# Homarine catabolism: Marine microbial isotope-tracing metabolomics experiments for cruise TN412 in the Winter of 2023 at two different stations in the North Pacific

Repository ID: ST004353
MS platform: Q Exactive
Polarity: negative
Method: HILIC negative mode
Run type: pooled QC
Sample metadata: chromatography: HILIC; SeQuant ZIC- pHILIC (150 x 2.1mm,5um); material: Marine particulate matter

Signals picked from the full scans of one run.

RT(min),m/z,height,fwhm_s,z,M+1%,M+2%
14.10,124.051,2.0e5,77,-,-,-
14.10,186.078,1.9e5,16,-,-,-
14.10,121.040,1.6e5,23,-,-,-
14.10,67.029,1.3e5,32,-,-,-
14.10,172.062,1.3e5,15,-,-,-
14.10,134.071,1.2e5,18,-,-,-
14.10,146.035,1.1e5,44,-,-,-
14.10,111.019,1.0e5,9,-,-,-
14.10,198.078,1.0e5,19,-,-,-
14.10,133.040,1.0e5,44,-,-,-
14.10,187.062,1.0e5,32,-,-,-
14.10,202.073,9.4e4,9,-,-,-
14.10,164.046,8.5e4,7,-,-,-
14.10,84.019,7.7e4,27,-,-,-
14.10,174.066,7.3e4,11,-,-,-
14.10,198.956,6.4e4,106,-,-,-
14.10,210.078,6.3e4,18,-,-,-
14.10,137.046,5.8e4,41,-,-,-
14.10,191.093,5.8e4,20,-,-,-
14.10,108.038,5.8e4,32,-,-,-
14.10,142.040,5.5e4,18,-,-,-
14.10,150.959,5.5e4,34,-,-,-
14.10,191.057,5.5e4,7,-,-,-
14.10,117.020,5.4e4,20,-,-,-
14.10,147.030,5.0e4,18,-,-,-
14.10,193.073,4.7e4,78,-,-,-
14.10,143.035,4.5e4,7,-,-,-
14.11,120.056,4.2e5,30,-,-,-
14.11,148.051,4.0e5,76,1,7,-
14.11,134.035,3.3e5,77,-,-,-
14.11,61.017,3.0e5,16,-,-,-
14.11,123.055,2.7e5,77,-,-,-
14.11,107.024,2.4e5,74,-,-,-
14.11,107.043,2.4e5,76,-,-,-
14.11,110.035,2.2e5,40,-,-,-
14.11,147.067,1.9e5,72,-,-,-
14.11,108.019,1.9e5,16,-,-,-
14.11,93.008,1.9e5,15,-,-,-
14.11,111.055,1.8e5,45,-,-,-
14.11,162.067,1.7e5,60,-,-,-
14.11,138.066,1.6e5,19,-,-,-
14.11,144.056,1.4e5,73,-,-,-
14.11,69.008,1.4e5,16,-,-,-
14.11,125.034,1.3e5,16,-,-,-
14.11,173.082,1.0e5,9,-,-,-
14.11,108.056,9.5e4,21,-,-,-
14.11,161.082,8.8e4,26,-,-,-
14.11,152.046,7.9e4,7,-,-,-
14.11,183.067,7.6e4,9,-,-,-
14.11,164.082,6.9e4,8,-,-,-
14.11,196.062,6.1e4,12,-,-,-
14.11,95.060,5.1e4,27,-,-,-
14.11,169.051,4.9e4,55,-,-,-
14.11,61.011,4.7e4,13,-,-,-
14.11,177.041,4.6e4,6,-,-,-
14.11,158.035,4.4e4,40,-,-,-
14.13,97.040,1.5e5,26,-,-,-
14.13,161.046,1.0e5,24,-,-,-
14.13,140.046,8.1e4,8,-,-,-
14.13,156.056,6.2e4,62,-,-,-
14.13,94.040,4.8e4,30,-,-,-
14.14,191.975,1.1e5,123,-,-,-
14.14,214.081,1.0e5,13,-,-,-
14.16,228.089,5.8e4,41,-,-,-
14.16,200.057,4.7e4,68,-,-,-
14.17,190.073,8.8e4,16,-,-,-
14.17,135.067,8.2e4,10,-,-,-
14.17,61.027,7.3e4,58,-,-,-
14.17,225.089,5.9e4,25,-,-,-
14.17,146.054,5.9e4,18,-,-,-
14.19,122.071,5.5e4,60,-,-,-
14.19,261.913,4.8e4,45,-,-,-
14.25,98.024,1.6e5,71,-,-,-
14.25,76.987,1.5e5,8,-,-,-
14.27,61.996,4.4e5,70,-,-,-
14.27,201.078,7.0e4,16,-,-,-
14.27,165.077,6.9e4,9,-,-,-
14.27,127.050,6.4e4,6,-,-,-
14.28,138.030,6.3e4,16,-,-,-
14.30,61.003,7.2e4,15,-,-,-
14.31,192.972,1.2e5,127,-,-,-
14.31,61.006,4.3e4,8,-,-,-
14.38,241.012,5.4e4,7,-,-,-
14.41,208.950,6.6e4,47,-,-,-
14.47,104.024,7.4e4,33,-,-,-
14.47,203.093,6.7e4,56,-,-,-
14.47,158.046,5.8e4,36,-,-,-
14.47,76.003,5.7e4,70,-,-,-
14.47,84.027,5.4e4,8,-,-,-
14.47,237.124,4.5e4,38,-,-,-
14.48,110.043,7.9e4,46,-,-,-
14.50,116.927,1.5e5,8,-,-,-
14.51,61.017,2.9e5,11,-,-,-
14.53,149.962,5.3e4,55,-,-,-
14.56,61.027,6.3e4,19,-,-,-
14.56,222.930,4.4e4,45,-,-,-
14.59,190.974,2.6e5,128,-,-,-
14.59,61.002,1.7e5,9,-,-,-
14.59,149.046,1.4e5,32,-,-,-
14.59,98.035,8.4e4,16,-,-,-
